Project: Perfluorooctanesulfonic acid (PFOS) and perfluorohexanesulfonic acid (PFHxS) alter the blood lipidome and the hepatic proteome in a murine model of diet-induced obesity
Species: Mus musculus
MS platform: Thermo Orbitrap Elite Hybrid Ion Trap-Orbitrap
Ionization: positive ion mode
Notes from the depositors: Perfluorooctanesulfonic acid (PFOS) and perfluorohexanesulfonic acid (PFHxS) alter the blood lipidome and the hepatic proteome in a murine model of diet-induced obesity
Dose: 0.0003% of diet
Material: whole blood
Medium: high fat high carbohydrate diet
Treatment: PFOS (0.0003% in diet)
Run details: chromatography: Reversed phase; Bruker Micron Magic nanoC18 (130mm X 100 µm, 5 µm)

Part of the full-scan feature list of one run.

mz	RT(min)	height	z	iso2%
466.066	34.00	1.3e3	-	-
493.014	34.00	1.2e3	-	-
407.105	34.00	1.1e3	-	-
433.065	34.00	1.0e3	-	-
392.108	34.00	9.9e2	-	-
395.309	34.00	8.5e2	-	-
379.074	34.05	2.3e3	-	-
369.124	34.05	1.4e3	-	-
407.223	34.05	1.1e3	-	-
363.282	34.05	9.5e2	-	-
367.137	34.12	3.5e3	-	-
623.155	34.12	3.2e3	-	-
381.293	34.12	2.1e3	-	-
381.089	34.12	1.6e3	-	-
365.262	34.12	1.6e3	-	-
398.079	34.12	1.2e3	-	-
447.346	34.12	1.2e3	-	-
397.007	34.12	1.1e3	-	-
410.291	34.12	1.1e3	-	-
414.996	34.20	5.6e3	-	-
395.105	34.20	5.1e3	-	-
382.314	34.20	3.7e3	-	-
507.096	34.20	3.3e3	-	-
437.151	34.20	2.7e3	-	-
355.266	34.20	2.3e3	-	-
398.955	34.20	1.6e3	-	-
479.162	34.20	1.6e3	-	-
518.020	34.20	1.5e3	-	-
379.277	34.20	1.5e3	-	-
407.069	34.20	1.4e3	-	-
380.944	34.20	1.4e3	-	-
383.259	34.20	1.3e3	-	-
369.053	34.20	1.1e3	-	-
383.047	34.20	9.6e2	-	-
451.131	34.20	9.6e2	-	-
534.052	34.26	7.4e3	-	-
639.096	34.26	7.1e3	1	19
374.097	34.26	6.8e3	-	-
399.031	34.26	5.9e3	-	-
352.981	34.26	5.8e3	1	-
401.058	34.26	5.7e3	-	-
467.123	34.26	4.6e3	-	-
423.136	34.26	3.9e3	-	-
469.068	34.26	3.9e3	-	-
503.122	34.26	3.7e3	-	-
367.074	34.26	3.4e3	-	-
516.041	34.26	3.3e3	-	-
505.070	34.26	3.0e3	-	-
563.291	34.26	2.9e3	-	-
413.007	34.26	2.3e3	-	-
396.976	34.26	2.3e3	-	-
377.036	34.26	1.9e3	-	-
409.085	34.26	1.7e3	-	-
507.066	34.26	1.1e3	-	-
582.082	34.26	1.0e3	-	-
354.040	34.31	4.6e3	-	-
365.298	34.31	2.9e3	-	-
357.146	34.31	2.9e3	-	-
429.246	34.31	2.8e3	-	-
443.031	34.31	1.8e3	-	-
435.235	34.31	1.4e3	-	-
361.198	34.35	2.9e3	-	-
526.292	34.35	1.3e3	-	-
368.992	34.35	1.0e3	-	-
596.144	34.43	5.4e3	-	-
563.375	34.43	4.0e3	-	-
351.283	34.43	2.7e3	-	-
362.270	34.43	2.6e3	-	-
357.188	34.43	1.8e3	-	-
566.119	34.43	1.4e3	-	-
383.309	34.50	4.5e3	1	-
353.288	34.50	2.5e3	-	-
451.230	34.50	1.5e3	-	-
443.084	34.50	1.0e3	-	-
465.246	34.50	9.0e2	-	-
451.165	34.58	4.8e3	1	-
684.202	34.58	4.4e3	-	-
480.157	34.58	4.0e3	-	-
473.146	34.58	2.8e3	-	-
397.324	34.58	1.6e3	-	-
541.051	34.58	1.4e3	-	-
435.199	34.58	9.3e2	-	-
433.154	34.62	1.3e3	-	-
433.089	34.62	1.2e3	-	-
475.287	34.62	1.1e3	-	-
524.116	34.62	8.7e2	-	-
518.322	34.62	7.7e2	-	-
369.189	34.65	4.2e3	-	-
368.103	34.65	3.9e3	-	-
373.256	34.65	2.1e3	-	-
686.199	34.65	1.1e3	-	-
373.199	34.65	9.4e2	-	-
419.204	34.65	9.2e2	-	-
353.271	34.69	1.8e3	-	-
609.094	34.69	1.2e3	-	-
409.115	34.69	1.1e3	-	-
352.304	34.69	1.0e3	-	-
379.122	34.69	8.0e2	-	-
416.087	34.72	1.1e3	-	-
435.309	34.72	9.9e2	-	-
385.274	34.72	9.7e2	-	-
556.172	34.76	3.4e3	1	-
779.228	34.76	2.6e3	1	-
401.020	34.76	1.3e3	-	-
394.314	34.76	9.0e2	-	-
418.016	34.76	8.4e2	-	-
507.083	34.76	7.9e2	-	-
399.046	34.83	6.2e3	-	-
393.243	34.83	3.2e3	-	-
385.333	34.83	1.7e3	-	-
387.199	34.83	1.3e3	-	-
396.330	34.83	9.0e2	-	-
435.134	34.90	4.3e3	-	-
581.104	34.90	1.7e3	-	-
856.243	34.90	1.4e3	-	-
471.097	34.90	1.0e3	-	-
473.076	34.90	9.9e2	-	-
365.262	34.90	9.6e2	-	-
395.241	34.90	8.5e2	-	-
359.057	34.95	3.0e3	-	-
561.360	34.95	1.4e3	-	-
453.350	34.95	1.2e3	-	-
623.316	34.95	1.1e3	-	-
449.148	34.98	5.0e3	1	-
502.292	34.98	4.7e3	1	-
524.274	34.98	1.8e3	-	-
384.329	35.01	7.3e3	-	-
489.302	35.01	3.5e3	-	-
406.139	35.01	2.0e3	-	-
439.230	35.01	1.7e3	-	-
366.246	35.01	1.3e3	-	-
631.191	35.01	1.2e3	-	-
357.282	35.01	1.2e3	-	-
653.123	35.01	9.8e2	-	-
580.123	35.01	8.1e2	-	-
924.268	35.04	5.4e3	1	63
389.193	35.04	2.1e3	-	-
457.099	35.08	6.1e3	1	15
557.094	35.08	1.2e3	-	-
383.168	35.08	1.0e3	-	-
837.217	35.08	9.2e2	-	-
637.126	35.08	8.2e2	-	-
537.149	35.11	2.0e3	-	-
407.241	35.11	1.6e3	-	-
523.358	35.11	8.6e2	-	-
443.083	35.11	7.9e2	-	-
532.113	35.18	6.1e3	1	-
554.095	35.18	2.3e3	-	-
373.199	35.18	1.1e3	-	-
834.218	35.21	2.8e3	1	61
353.070	35.21	2.2e3	-	-
436.589	35.21	1.9e3	2	-
405.225	35.21	1.4e3	-	-
529.138	35.21	9.2e2	-	-
567.066	35.21	9.1e2	-	-
398.066	35.28	7.3e3	-	-
373.256	35.28	1.2e3	-	-
518.321	35.28	1.0e3	-	-
493.014	35.28	1.0e3	-	-
395.272	35.28	8.9e2	-	-
808.583	35.28	8.7e2	-	-
609.988	35.28	8.4e2	-	-
630.190	35.35	3.6e3	-	-
501.086	35.35	1.9e3	-	-
470.087	35.35	9.7e2	-	-
435.236	35.35	8.4e2	-	-
545.079	35.35	7.9e2	-	-
359.183	35.35	7.5e2	-	-
573.089	35.40	6.3e3	1	-
629.194	35.40	4.9e3	-	-
436.089	35.40	2.5e3	-	-
401.215	35.40	2.4e3	-	-
575.104	35.40	1.4e3	-	-
364.230	35.40	1.2e3	-	-
621.417	35.43	1.8e3	-	-
1002.285	35.43	1.1e3	-	-
387.236	35.43	9.4e2	-	-
1077.303	35.43	8.3e2	-	-
814.686	35.43	8.1e2	-	-
371.163	35.47	3.4e3	-	-
400.249	35.47	3.2e3	-	-
548.273	35.47	1.8e3	-	-
401.251	35.47	1.5e3	-	-
507.084	35.47	1.1e3	-	-
427.186	35.50	4.7e3	-	-
526.292	35.50	4.5e3	1	-
405.204	35.50	3.4e3	-	-
385.274	35.50	3.3e3	1	-
350.288	35.50	3.0e3	-	-
872.180	35.50	1.6e3	1	-
565.123	35.50	1.5e3	-	-
403.139	35.55	4.0e3	-	-
929.224	35.55	3.3e3	-	-
375.283	35.55	3.1e3	-	-
871.179	35.55	1.8e3	-	-
840.175	35.55	1.5e3	-	-
530.323	35.55	1.4e3	-	-
353.299	35.55	1.3e3	-	-
802.179	35.55	1.2e3	-	-
366.319	35.55	1.0e3	-	-
